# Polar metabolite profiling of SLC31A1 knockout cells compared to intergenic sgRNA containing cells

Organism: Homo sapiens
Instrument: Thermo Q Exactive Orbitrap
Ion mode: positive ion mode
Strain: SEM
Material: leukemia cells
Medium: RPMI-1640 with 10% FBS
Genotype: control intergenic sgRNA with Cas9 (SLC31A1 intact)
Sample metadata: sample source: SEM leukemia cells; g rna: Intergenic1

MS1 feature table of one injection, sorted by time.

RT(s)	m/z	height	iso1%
428	228.196	4.6e5	-
428	228.098	4.5e5	-
428	219.050	4.4e5	-
428	136.060	4.1e5	-
428	212.105	3.4e5	-
428	272.124	3.2e5	-
429	192.050	2.1e6	-
429	250.092	2.0e6	-
429	316.102	1.0e6	-
429	296.076	7.2e5	-
429	214.032	4.9e5	-
429	128.082	3.6e5	-
429	151.079	3.0e5	-
429	127.039	2.7e5	-
429	788.612	2.7e5	-
429	76.088	2.4e5	-
429	182.048	2.2e5	-
429	343.065	2.2e5	-
430	123.097	8.1e5	-
430	174.040	6.0e5	-
430	306.099	4.1e5	-
430	330.118	4.1e5	-
430	276.071	2.8e5	-
430	222.186	2.7e5	-
430	165.127	2.5e5	-
431	176.055	3.9e5	-
431	159.113	2.6e5	-
431	152.034	2.3e5	-
433	222.086	8.4e5	-
433	256.092	6.2e5	-
433	167.045	4.1e5	-
433	212.084	4.0e5	-
433	120.061	2.6e5	-
433	309.108	2.2e5	-
433	434.128	2.2e5	-
434	288.107	2.0e6	13
434	272.087	6.6e5	-
434	206.066	5.6e5	-
434	216.050	5.2e5	-
434	181.061	4.1e5	-
434	212.106	3.8e5	-
434	120.070	2.3e5	-
434	235.071	2.2e5	-
435	215.066	1.8e6	-
435	260.113	1.6e6	-
435	187.108	5.9e5	-
435	223.095	4.6e5	-
435	175.071	3.1e5	-
435	151.050	2.7e5	-
435	451.172	2.6e5	-
435	204.044	2.4e5	-
435	266.123	2.3e5	-
435	428.139	2.2e5	-
436	156.102	8.5e5	-
436	103.039	5.6e5	-
436	227.055	4.7e5	-
436	235.128	3.5e5	-
436	253.111	2.7e5	-
436	237.196	2.3e5	-
437	260.053	5.5e5	-
438	117.067	7.0e5	-
438	326.070	6.9e5	-
438	244.093	3.5e5	-
438	204.159	3.1e5	-
439	137.035	1.8e6	-
439	116.037	1.4e6	-
439	116.103	8.0e5	-
439	166.097	2.3e5	-
439	257.149	2.3e5	-
439	197.044	2.2e5	-
439	209.044	2.2e5	-
439	149.060	2.2e5	-
441	169.097	1.2e6	-
441	109.040	6.8e5	-
442	117.068	1.4e6	-
442	116.078	6.3e5	-
442	378.138	2.8e5	-
443	121.087	6.3e5	-
443	163.111	5.3e5	-
443	124.089	2.9e5	-
444	157.097	1.8e6	-
444	161.056	3.2e5	-
444	201.059	2.4e5	-
444	207.124	2.2e5	-
445	135.102	3.0e5	-
445	239.066	2.7e5	-
445	231.134	2.5e5	-
445	203.139	2.4e5	-
445	246.108	2.2e5	-
445	194.048	2.2e5	-
446	288.118	2.0e6	12
446	185.057	8.9e5	-
446	122.080	7.3e5	-
446	122.089	7.1e5	-
446	327.158	5.8e5	-
446	294.132	3.9e5	-
446	123.040	2.9e5	-
446	122.119	2.7e5	-
446	174.053	2.4e5	-
446	230.140	2.4e5	-
